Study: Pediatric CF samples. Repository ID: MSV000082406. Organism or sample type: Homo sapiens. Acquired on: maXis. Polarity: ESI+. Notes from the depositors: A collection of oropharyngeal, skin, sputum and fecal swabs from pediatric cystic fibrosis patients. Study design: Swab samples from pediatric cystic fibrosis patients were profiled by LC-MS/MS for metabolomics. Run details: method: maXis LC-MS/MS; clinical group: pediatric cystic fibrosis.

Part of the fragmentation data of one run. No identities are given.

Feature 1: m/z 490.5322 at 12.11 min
488.476 ... 5, 431.481 ... 9, 227.252 ... 17, 208.142 ... 6, 207.144 ... 100, 165.126 ... 47, 149.128 ... 10, 148.857 ... 7, 147.109 ... 6, 135.105 ... 10

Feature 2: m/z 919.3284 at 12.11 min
919.327 ... 100, 917.347 ... 25, 916.839 ... 35, 915.973 ... 18, 557.535 ... 30, 513.512 ... 19, 307.329 ... 23, 255.283 ... 19, 172.175 ... 22, 171.172 ... 82

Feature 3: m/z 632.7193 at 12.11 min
577.643 ... 19, 562.572 ... 17, 339.364 ... 16, 319.257 ... 20, 314.345 ... 15, 313.341 ... 34, 311.360 ... 26, 284.328 ... 20, 283.322 ... 100, 247.293 ... 30

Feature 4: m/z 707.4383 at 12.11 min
705.732 ... 11, 704.753 ... 12, 703.745 ... 7, 679.608 ... 5, 639.674 ... 7, 635.669 ... 5, 393.386 ... 8, 366.217 ... 25, 365.214 ... 100, 283.328 ... 5

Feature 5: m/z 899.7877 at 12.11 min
899.789 ... 100, 897.826 ... 49, 897.311 ... 58, 896.812 ... 51, 557.547 ... 17, 513.506 ... 32, 293.201 ... 13, 255.288 ... 13, 171.171 ... 58, 89.076 ... 14

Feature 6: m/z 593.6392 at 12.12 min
593.639 ... 100, 591.623 ... 2, 284.328 ... 7, 283.324 ... 19, 265.309 ... 2, 247.297 ... 4, 163.181 ... 2, 149.160 ... 2, 135.143 ... 2, 109.122 ... 2

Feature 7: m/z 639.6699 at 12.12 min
639.668 ... 100, 637.678 ... 96, 636.660 ... 9, 389.254 ... 9, 339.359 ... 12, 337.171 ... 8, 333.346 ... 5, 329.310 ... 12, 265.307 ... 5, 183.137 ... 7

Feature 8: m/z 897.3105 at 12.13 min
897.310 ... 78, 894.914 ... 23, 893.886 ... 27, 893.838 ... 14, 519.480 ... 12, 513.505 ... 36, 317.254 ... 16, 172.175 ... 24, 171.172 ... 100, 117.115 ... 12

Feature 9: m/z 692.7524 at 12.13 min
692.754 ... 9, 689.682 ... 5, 311.361 ... 6, 297.343 ... 10, 283.322 ... 11, 257.285 ... 5, 256.285 ... 16, 255.285 ... 100, 183.138 ... 6, 135.148 ... 5

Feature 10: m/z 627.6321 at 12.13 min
627.630 ... 93, 625.610 ... 25, 562.575 ... 21, 561.570 ... 100, 345.311 ... 39, 319.268 ... 19, 318.282 ... 19, 317.278 ... 68, 313.338 ... 28, 283.327 ... 20

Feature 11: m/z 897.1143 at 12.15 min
897.120 ... 100, 894.687 ... 21, 587.495 ... 19, 558.418 ... 18, 557.418 ... 31, 513.394 ... 52, 508.354 ... 11, 215.161 ... 12, 172.141 ... 11, 171.134 ... 66

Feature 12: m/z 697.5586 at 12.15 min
697.557 ... 100, 695.576 ... 29, 561.443 ... 17, 439.315 ... 5, 335.292 ... 4, 283.261 ... 4, 256.231 ... 6, 255.231 ... 5, 211.170 ... 5, 175.110 ... 4
